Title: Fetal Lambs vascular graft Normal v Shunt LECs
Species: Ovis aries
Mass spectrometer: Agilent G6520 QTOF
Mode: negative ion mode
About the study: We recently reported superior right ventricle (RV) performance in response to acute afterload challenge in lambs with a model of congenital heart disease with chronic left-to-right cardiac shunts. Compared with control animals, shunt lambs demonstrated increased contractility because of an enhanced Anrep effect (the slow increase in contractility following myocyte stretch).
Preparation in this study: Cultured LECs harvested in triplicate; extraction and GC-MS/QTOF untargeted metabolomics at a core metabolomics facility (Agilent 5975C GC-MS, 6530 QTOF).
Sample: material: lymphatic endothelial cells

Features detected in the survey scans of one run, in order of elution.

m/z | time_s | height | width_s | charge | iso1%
158.126 | 414 | 1.1e3 | 27 | - | -
249.975 | 415 | 1.3e3 | 51 | - | -
173.959 | 415 | 1.1e3 | 63 | - | -
280.984 | 415 | 1.1e3 | 10 | - | -
256.898 | 415 | 1.1e3 | 29 | - | -
278.943 | 416 | 1.4e3 | 14 | - | -
247.054 | 416 | 1.3e3 | 22 | - | -
336.974 | 416 | 9.0e2 | 14 | - | -
443.251 | 416 | 8.9e2 | 19 | - | -
196.876 | 417 | 1.3e3 | 78 | - | -
311.169 | 418 | 2.2e3 | 30 | 1 | 24
257.152 | 418 | 1.5e3 | 15 | - | -
177.041 | 418 | 1.2e3 | 39 | - | -
189.004 | 418 | 9.7e2 | 10 | - | -
129.092 | 419 | 1.2e3 | 27 | - | -
249.149 | 419 | 1.1e3 | 10 | - | -
194.888 | 420 | 1.4e3 | 8 | - | -
176.987 | 420 | 1.1e3 | 13 | - | -
252.903 | 420 | 1.1e3 | 59 | - | -
174.957 | 420 | 1.1e3 | 24 | - | -
184.961 | 420 | 1.1e3 | 55 | - | -
209.007 | 420 | 1.0e3 | 36 | - | -
208.071 | 421 | 1.7e3 | 37 | - | -
263.994 | 421 | 1.0e3 | 23 | - | -
181.002 | 421 | 1.0e3 | 9 | - | -
396.218 | 421 | 1.0e3 | 51 | - | -
422.841 | 422 | 1.1e3 | 8 | - | -
138.019 | 422 | 1.1e3 | 38 | - | -
180.996 | 422 | 9.6e2 | 10 | - | -
220.923 | 422 | 9.1e2 | 24 | - | -
254.900 | 423 | 1.7e3 | 61 | - | -
122.968 | 423 | 1.6e3 | 127 | - | -
342.959 | 423 | 9.8e2 | 26 | - | -
265.148 | 425 | 2.1e3 | 82 | - | -
325.185 | 425 | 2.0e3 | 36 | - | -
305.218 | 425 | 1.9e3 | 39 | 1 | 23
182.965 | 425 | 1.8e3 | 30 | - | -
241.216 | 425 | 1.5e3 | 105 | - | -
121.031 | 426 | 1.6e3 | 34 | - | -
278.943 | 427 | 1.8e3 | 60 | - | -
286.974 | 427 | 1.1e3 | 37 | - | -
434.885 | 427 | 1.1e3 | 13 | - | -
424.839 | 427 | 1.1e3 | 22 | - | -
997.014 | 428 | 2.1e3 | 104 | - | -
227.128 | 428 | 1.8e3 | 28 | - | -
1016.988 | 428 | 9.9e2 | 36 | - | -
143.020 | 428 | 9.4e2 | 13 | - | -
1006.022 | 428 | 9.2e2 | 35 | - | -
285.097 | 429 | 1.6e3 | 27 | - | -
319.230 | 429 | 1.6e3 | 35 | - | -
230.987 | 429 | 1.4e3 | 34 | - | -
293.189 | 429 | 1.4e3 | 10 | - | -
249.148 | 429 | 1.3e3 | 6 | - | -
412.846 | 429 | 1.3e3 | 9 | - | -
339.200 | 429 | 1.1e3 | 28 | - | -
185.153 | 429 | 1.0e3 | 33 | - | -
544.964 | 429 | 9.8e2 | 23 | - | -
143.022 | 429 | 8.9e2 | 32 | - | -
436.866 | 430 | 1.6e3 | 53 | - | -
311.169 | 432 | 2.1e3 | 118 | - | -
484.936 | 432 | 1.0e3 | 14 | - | -
208.010 | 433 | 1.2e3 | 17 | - | -
691.973 | 433 | 1.2e3 | 36 | - | -
339.197 | 433 | 1.2e3 | 33 | - | -
361.015 | 433 | 1.1e3 | 9 | - | -
170.832 | 433 | 1.1e3 | 39 | - | -
235.179 | 433 | 1.0e3 | 50 | - | -
126.903 | 433 | 9.4e2 | 13 | - | -
436.858 | 434 | 1.2e3 | 9 | 1 | 29
470.890 | 434 | 1.0e3 | 8 | - | -
188.937 | 434 | 9.1e2 | 15 | - | -
136.937 | 435 | 1.8e3 | 61 | - | -
232.925 | 435 | 1.7e3 | 28 | - | -
247.055 | 435 | 1.4e3 | 9 | - | -
307.194 | 435 | 1.1e3 | 25 | - | -
156.949 | 435 | 1.0e3 | 8 | - | -
223.018 | 435 | 9.5e2 | 13 | - | -
445.186 | 436 | 1.2e3 | 31 | - | -
126.905 | 436 | 9.5e2 | 8 | - | -
250.019 | 436 | 9.4e2 | 24 | - | -
1032.983 | 436 | 9.0e2 | 36 | - | -
263.996 | 438 | 9.0e2 | 8 | - | -
434.888 | 438 | 8.9e2 | 11 | - | -
280.986 | 439 | 1.4e3 | 15 | - | -
186.968 | 439 | 1.2e3 | 37 | - | -
319.233 | 439 | 1.2e3 | 5 | - | -
201.112 | 440 | 1.9e3 | 80 | - | -
304.987 | 440 | 1.9e3 | 81 | - | -
110.976 | 440 | 1.7e3 | 14 | - | -
280.236 | 440 | 1.6e3 | 80 | - | -
169.087 | 440 | 1.3e3 | 19 | - | -
277.203 | 440 | 1.2e3 | 18 | - | -
1016.994 | 440 | 9.2e2 | 13 | - | -
176.986 | 440 | 9.0e2 | 13 | - | -
412.848 | 441 | 1.3e3 | 9 | - | -
269.247 | 441 | 1.1e3 | 14 | - | -
303.987 | 441 | 9.0e2 | 15 | - | -
133.991 | 442 | 2.0e3 | 20 | - | -
352.856 | 442 | 8.9e2 | 14 | - | -
194.936 | 443 | 1.6e3 | 34 | - | -
438.856 | 443 | 1.5e3 | 94 | - | -
232.924 | 443 | 1.2e3 | 10 | - | -
220.926 | 443 | 9.2e2 | 16 | - | -
233.045 | 444 | 2.1e3 | 67 | - | -
247.060 | 444 | 1.4e3 | 14 | - | -
410.851 | 444 | 1.4e3 | 10 | - | -
994.031 | 444 | 1.4e3 | 97 | 1 | 30
176.983 | 444 | 9.7e2 | 4 | - | -
285.098 | 445 | 1.7e3 | 17 | 1 | 23
544.966 | 445 | 9.5e2 | 20 | - | -
174.955 | 445 | 9.2e2 | 30 | - | -
116.962 | 446 | 2.2e3 | 118 | - | -
227.129 | 446 | 1.4e3 | 16 | - | -
192.881 | 447 | 1.7e3 | 51 | - | -
194.881 | 447 | 1.7e3 | 6 | - | -
297.151 | 447 | 1.1e3 | 37 | - | -
482.940 | 447 | 9.6e2 | 13 | - | -
727.993 | 447 | 9.5e2 | 73 | - | -
269.244 | 447 | 9.4e2 | 11 | - | -
187.008 | 448 | 2.2e3 | 103 | - | -
969.003 | 448 | 1.4e3 | 109 | - | -
217.066 | 448 | 1.2e3 | 22 | - | -
342.961 | 448 | 9.5e2 | 49 | - | -
486.940 | 448 | 9.4e2 | 47 | - | -
216.924 | 449 | 1.6e3 | 74 | - | -
958.972 | 449 | 1.6e3 | 96 | 1 | 27
277.201 | 449 | 1.4e3 | 17 | - | -
158.918 | 449 | 1.0e3 | 68 | - | -
293.187 | 449 | 9.0e2 | 8 | - | -
199.169 | 450 | 2.0e3 | 59 | - | -
202.029 | 451 | 1.4e3 | 28 | - | -
137.024 | 452 | 1.4e3 | 14 | - | -
291.198 | 453 | 2.0e3 | 71 | - | -
1032.982 | 453 | 1.0e3 | 33 | - | -
226.953 | 453 | 9.7e2 | 22 | - | -
325.185 | 454 | 2.1e3 | 30 | - | -
243.968 | 454 | 1.5e3 | 63 | - | -
218.925 | 454 | 1.5e3 | 60 | - | -
361.010 | 454 | 1.3e3 | 52 | - | -
187.097 | 454 | 1.2e3 | 15 | - | -
220.923 | 454 | 1.0e3 | 27 | - | -
286.977 | 454 | 1.0e3 | 13 | - | -
270.208 | 454 | 9.2e2 | 7 | - | -
276.948 | 455 | 1.8e3 | 89 | - | -
295.227 | 455 | 1.3e3 | 24 | - | -
462.898 | 455 | 1.0e3 | 17 | - | -
1008.027 | 456 | 1.1e3 | 98 | - | -
371.910 | 457 | 9.8e2 | 13 | - | -
1176.236 | 457 | 9.5e2 | 63 | - | -
1033.987 | 458 | 1.7e3 | 90 | - | -
978.978 | 458 | 1.7e3 | 138 | - | -
61.989 | 458 | 1.5e3 | 11 | - | -
882.998 | 458 | 1.5e3 | 103 | - | -
408.859 | 458 | 1.4e3 | 106 | - | -
280.983 | 458 | 1.2e3 | 4 | - | -
855.979 | 458 | 1.1e3 | 129 | - | -
1016.987 | 458 | 1.1e3 | 57 | - | -
440.853 | 458 | 9.9e2 | 45 | - | -
269.179 | 458 | 9.6e2 | 6 | - | -
402.978 | 458 | 9.3e2 | 44 | - | -
414.826 | 458 | 9.0e2 | 16 | - | -
484.943 | 458 | 8.8e2 | 9 | - | -
202.029 | 459 | 1.5e3 | 43 | - | -
249.155 | 459 | 9.5e2 | 16 | - | -
293.183 | 459 | 9.4e2 | 4 | - | -
434.881 | 460 | 1.0e3 | 18 | - | -
323.010 | 461 | 1.5e3 | 77 | - | -
217.066 | 461 | 1.1e3 | 6 | - | -
194.987 | 461 | 1.1e3 | 27 | - | -
339.201 | 461 | 1.1e3 | 11 | - | -
249.150 | 461 | 9.1e2 | 9 | - | -
202.987 | 462 | 1.8e3 | 14 | - | -
410.855 | 462 | 1.7e3 | 83 | - | -
194.882 | 462 | 1.6e3 | 11 | - | -
161.006 | 462 | 1.6e3 | 65 | - | -
412.846 | 462 | 1.4e3 | 10 | - | -
250.016 | 462 | 9.6e2 | 15 | - | -
436.862 | 463 | 1.3e3 | 80 | - | -
157.085 | 463 | 9.9e2 | 17 | - | -
381.087 | 464 | 2.2e3 | 13 | - | -
208.070 | 464 | 1.5e3 | 47 | - | -
218.922 | 464 | 1.3e3 | 8 | - | -
339.197 | 464 | 1.1e3 | 13 | - | -
177.044 | 464 | 1.1e3 | 13 | - | -
131.070 | 465 | 1.7e3 | 10 | - | -
691.978 | 465 | 1.1e3 | 35 | - | -
303.990 | 465 | 8.7e2 | 42 | - | -
330.981 | 466 | 1.1e3 | 40 | - | -
199.165 | 467 | 1.8e3 | 11 | - | -
235.180 | 467 | 1.2e3 | 30 | - | -
145.014 | 467 | 1.1e3 | 9 | - | -
218.924 | 467 | 1.1e3 | 15 | - | -
414.820 | 467 | 1.0e3 | 15 | - | -
264.158 | 468 | 1.9e3 | 12 | - | -
284.267 | 468 | 1.8e3 | 192 | - | -
434.874 | 468 | 1.2e3 | 15 | - | -
209.006 | 468 | 1.2e3 | 13 | - | -
317.082 | 468 | 1.0e3 | 11 | - | -
305.218 | 469 | 2.1e3 | 87 | - | -
129.055 | 469 | 1.5e3 | 12 | - | -
217.070 | 469 | 1.3e3 | 11 | - | -
186.965 | 469 | 1.1e3 | 9 | - | -
1036.063 | 469 | 9.9e2 | 7 | - | -
325.185 | 470 | 2.1e3 | 30 | - | -
445.189 | 470 | 1.2e3 | 11 | - | -
129.092 | 471 | 1.2e3 | 6 | - | -
432.906 | 471 | 9.1e2 | 13 | - | -
254.901 | 472 | 1.5e3 | 18 | - | -
121.033 | 472 | 1.4e3 | 20 | - | -
361.012 | 472 | 1.2e3 | 26 | - | -
342.957 | 472 | 1.1e3 | 19 | - | -
352.852 | 472 | 9.1e2 | 6 | - | -
194.880 | 473 | 1.6e3 | 21 | - | -
256.898 | 473 | 1.1e3 | 38 | - | -
484.940 | 473 | 9.0e2 | 18 | - | -
230.985 | 474 | 1.3e3 | 29 | - | -
233.045 | 476 | 1.5e3 | 28 | - | -
436.867 | 476 | 1.2e3 | 7 | - | -
412.844 | 476 | 1.1e3 | 22 | - | -
243.967 | 477 | 1.2e3 | 11 | - | -
297.244 | 477 | 9.8e2 | 69 | - | -
365.018 | 477 | 9.0e2 | 26 | - | -
291.200 | 478 | 1.7e3 | 40 | - | -
164.999 | 478 | 1.4e3 | 40 | - | -
445.181 | 478 | 1.0e3 | 7 | - | -
188.941 | 479 | 1.0e3 | 18 | - | -
293.187 | 480 | 9.5e2 | 13 | - | -
544.961 | 480 | 9.0e2 | 30 | - | -
176.986 | 480 | 8.7e2 | 32 | - | -
285.097 | 481 | 1.2e3 | 11 | - | -
339.199 | 481 | 1.1e3 | 17 | - | -
184.962 | 482 | 1.1e3 | 46 | - | -
129.090 | 482 | 1.1e3 | 7 | - | -
194.937 | 482 | 1.0e3 | 4 | - | -
230.989 | 482 | 9.8e2 | 7 | - | -
201.110 | 483 | 1.4e3 | 15 | - | -
177.040 | 483 | 1.1e3 | 27 | - | -
233.047 | 484 | 1.6e3 | 7 | - | -
434.875 | 485 | 1.2e3 | 17 | - | -
422.846 | 485 | 1.1e3 | 26 | - | -
247.060 | 486 | 1.2e3 | 8 | - | -
448.888 | 486 | 9.5e2 | 21 | - | -
129.093 | 487 | 1.3e3 | 20 | - | -
170.833 | 487 | 1.2e3 | 59 | - | -
295.227 | 487 | 9.3e2 | 6 | - | -
277.205 | 488 | 1.1e3 | 7 | - | -
881.030 | 488 | 1.1e3 | 8 | - | -
196.874 | 489 | 1.1e3 | 4 | - | -
194.939 | 489 | 1.0e3 | 10 | - | -
424.844 | 489 | 1.0e3 | 7 | - | -
222.025 | 489 | 9.0e2 | 10 | - | -
304.991 | 490 | 1.5e3 | 20 | - | -
216.925 | 490 | 1.1e3 | 44 | - | -
218.928 | 490 | 9.9e2 | 37 | - | -
780.029 | 491 | 9.3e2 | 48 | - | -
178.973 | 492 | 1.4e3 | 29 | - | -
412.835 | 493 | 9.3e2 | 16 | - | -
280.236 | 494 | 1.3e3 | 67 | - | -
286.975 | 494 | 9.4e2 | 32 | - | -
196.981 | 494 | 8.9e2 | 10 | - | -
691.975 | 495 | 1.3e3 | 171 | - | -
984.997 | 495 | 8.9e2 | 45 | - | -
249.974 | 496 | 1.3e3 | 49 | - | -
196.877 | 496 | 9.9e2 | 11 | - | -
304.989 | 497 | 1.6e3 | 37 | - | -
187.098 | 497 | 1.4e3 | 19 | - | -
194.936 | 498 | 1.1e3 | 24 | - | -
181.000 | 499 | 1.1e3 | 27 | - | -
438.858 | 499 | 1.0e3 | 22 | - | -
236.003 | 499 | 1.0e3 | 11 | - | -
410.852 | 500 | 1.3e3 | 26 | - | -
256.899 | 500 | 1.2e3 | 31 | - | -
269.245 | 500 | 1.0e3 | 28 | - | -
1042.033 | 500 | 9.2e2 | 125 | - | -
134.875 | 501 | 1.0e3 | 53 | - | -
233.044 | 502 | 1.0e3 | 21 | - | -
230.986 | 503 | 1.4e3 | 28 | - | -
165.002 | 503 | 1.1e3 | 12 | - | -
235.181 | 503 | 1.1e3 | 65 | - | -
323.015 | 504 | 1.5e3 | 8 | - | -
438.854 | 504 | 9.4e2 | 54 | - | -
285.099 | 505 | 1.4e3 | 31 | - | -
194.878 | 506 | 1.3e3 | 19 | - | -
295.228 | 506 | 1.1e3 | 41 | - | -
173.118 | 506 | 9.5e2 | 15 | - | -
196.880 | 507 | 1.1e3 | 10 | - | -
434.877 | 507 | 8.8e2 | 10 | - | -
201.111 | 508 | 1.6e3 | 22 | - | -
182.966 | 508 | 1.4e3 | 23 | - | -
252.903 | 508 | 1.2e3 | 37 | - | -
445.190 | 508 | 1.1e3 | 18 | 1 | 39
176.990 | 508 | 1.1e3 | 18 | - | -
194.989 | 508 | 9.3e2 | 34 | - | -
339.196 | 508 | 9.2e2 | 13 | - | -
214.145 | 509 | 2.2e3 | 15 | - | -
325.185 | 509 | 1.5e3 | 29 | - | -
280.988 | 509 | 1.3e3 | 9 | - | -
247.058 | 510 | 1.3e3 | 19 | - | -
232.924 | 510 | 1.0e3 | 50 | - | -
429.242 | 510 | 9.1e2 | 32 | - | -
286.980 | 510 | 8.9e2 | 10 | - | -
422.843 | 511 | 1.2e3 | 19 | - | -
396.218 | 511 | 9.1e2 | 62 | - | -
178.973 | 512 | 1.6e3 | 8 | - | -
230.989 | 512 | 1.1e3 | 8 | - | -
202.031 | 512 | 8.9e2 | 14 | - | -
203.018 | 513 | 1.3e3 | 11 | - | -
199.170 | 515 | 1.8e3 | 107 | - | -
194.883 | 515 | 1.3e3 | 14 | - | -
410.848 | 515 | 1.3e3 | 10 | - | -
291.197 | 516 | 1.4e3 | 12 | - | -
908.053 | 516 | 1.3e3 | 181 | - | -
426.836 | 516 | 1.1e3 | 11 | - | -
186.965 | 516 | 1.1e3 | 27 | - | -
177.041 | 516 | 8.9e2 | 6 | - | -
410.854 | 517 | 1.3e3 | 11 | 1 | 31
269.247 | 518 | 8.8e2 | 17 | - | -
177.038 | 519 | 1.0e3 | 22 | - | -
217.068 | 520 | 1.9e3 | 15 | - | -
230.995 | 520 | 1.2e3 | 19 | - | -
325.184 | 521 | 1.6e3 | 62 | - | -
208.069 | 521 | 1.1e3 | 43 | - | -
276.944 | 521 | 9.9e2 | 21 | - | -
184.960 | 521 | 9.2e2 | 15 | - | -
243.968 | 522 | 1.5e3 | 89 | - | -
286.974 | 522 | 1.1e3 | 58 | - | -
227.201 | 523 | 1.7e3 | 107 | - | -
254.901 | 523 | 1.6e3 | 83 | - | -
241.217 | 523 | 1.2e3 | 67 | - | -
196.876 | 523 | 9.4e2 | 14 | - | -
605.997 | 524 | 1.7e3 | 202 | - | -
203.018 | 524 | 1.2e3 | 9 | - | -
424.839 | 524 | 1.1e3 | 73 | - | -
544.968 | 524 | 9.4e2 | 24 | - | -
196.983 | 525 | 1.6e3 | 42 | - | -
182.965 | 525 | 1.5e3 | 19 | - | -
434.871 | 525 | 9.5e2 | 15 | - | -
115.039 | 525 | 8.8e2 | 28 | - | -
256.898 | 526 | 9.6e2 | 22 | - | -
174.954 | 526 | 8.8e2 | 18 | - | -
130.999 | 527 | 1.4e3 | 29 | - | -
217.070 | 529 | 1.9e3 | 44 | - | -
277.209 | 529 | 1.0e3 | 8 | - | -
276.950 | 529 | 1.0e3 | 34 | - | -
278.941 | 529 | 9.8e2 | 13 | - | -
194.997 | 529 | 9.4e2 | 11 | - | -
194.881 | 530 | 1.3e3 | 21 | - | -
330.978 | 530 | 8.9e2 | 33 | - | -
171.102 | 531 | 1.2e3 | 30 | - | -
201.112 | 531 | 1.2e3 | 72 | - | -
249.975 | 532 | 1.3e3 | 51 | - | -
280.991 | 533 | 1.1e3 | 22 | - | -
246.981 | 534 | 1.3e3 | 32 | - | -
278.944 | 536 | 8.9e2 | 13 | - | -
422.844 | 537 | 1.2e3 | 15 | - | -
156.990 | 537 | 1.2e3 | 36 | - | -
149.004 | 537 | 1.1e3 | 25 | - | -
882.998 | 537 | 9.9e2 | 98 | - | -
424.843 | 537 | 9.7e2 | 7 | - | -
184.964 | 538 | 1.0e3 | 11 | - | -
706.994 | 539 | 1.9e3 | 183 | - | -
181.005 | 539 | 1.9e3 | 26 | - | -
304.995 | 541 | 1.1e3 | 21 | - | -
262.945 | 542 | 9.7e2 | 12 | - | -
236.008 | 542 | 9.3e2 | 10 | - | -
247.044 | 543 | 1.1e3 | 12 | - | -
178.972 | 544 | 1.9e3 | 13 | - | -
223.020 | 544 | 8.8e2 | 12 | - | -
202.989 | 545 | 1.5e3 | 14 | - | -
408.849 | 545 | 1.0e3 | 8 | - | -
780.029 | 545 | 9.0e2 | 44 | - | -
291.199 | 547 | 1.4e3 | 41 | - | -
323.013 | 550 | 1.2e3 | 24 | - | -
414.811 | 551 | 1.1e3 | 10 | - | -
170.833 | 552 | 1.2e3 | 38 | - | -
150.975 | 552 | 1.2e3 | 13 | - | -
134.879 | 552 | 1.1e3 | 19 | - | -
168.837 | 552 | 1.0e3 | 9 | - | -
136.965 | 553 | 1.2e3 | 11 | - | -
184.960 | 553 | 9.5e2 | 19 | - | -
436.857 | 553 | 9.5e2 | 22 | - | -
807.990 | 554 | 1.4e3 | 162 | - | -
302.991 | 555 | 1.3e3 | 17 | - | -
172.830 | 555 | 1.0e3 | 30 | - | -
780.022 | 555 | 9.4e2 | 13 | - | -
302.987 | 556 | 1.5e3 | 27 | - | -
232.930 | 557 | 9.0e2 | 5 | - | -
145.062 | 557 | 8.8e2 | 18 | - | -
252.903 | 558 | 1.6e3 | 84 | - | -
285.104 | 558 | 9.7e2 | 15 | - | -
176.993 | 559 | 1.0e3 | 16 | - | -
217.067 | 560 | 1.4e3 | 7 | - | -
780.031 | 560 | 9.3e2 | 27 | - | -
134.988 | 561 | 1.0e3 | 21 | - | -
420.852 | 561 | 9.1e2 | 16 | - | -
194.990 | 562 | 1.1e3 | 31 | - | -
408.847 | 562 | 8.8e2 | 12 | - | -
162.077 | 563 | 1.1e3 | 16 | - | -
265.151 | 563 | 1.0e3 | 6 | - | -
388.813 | 563 | 8.8e2 | 34 | - | -
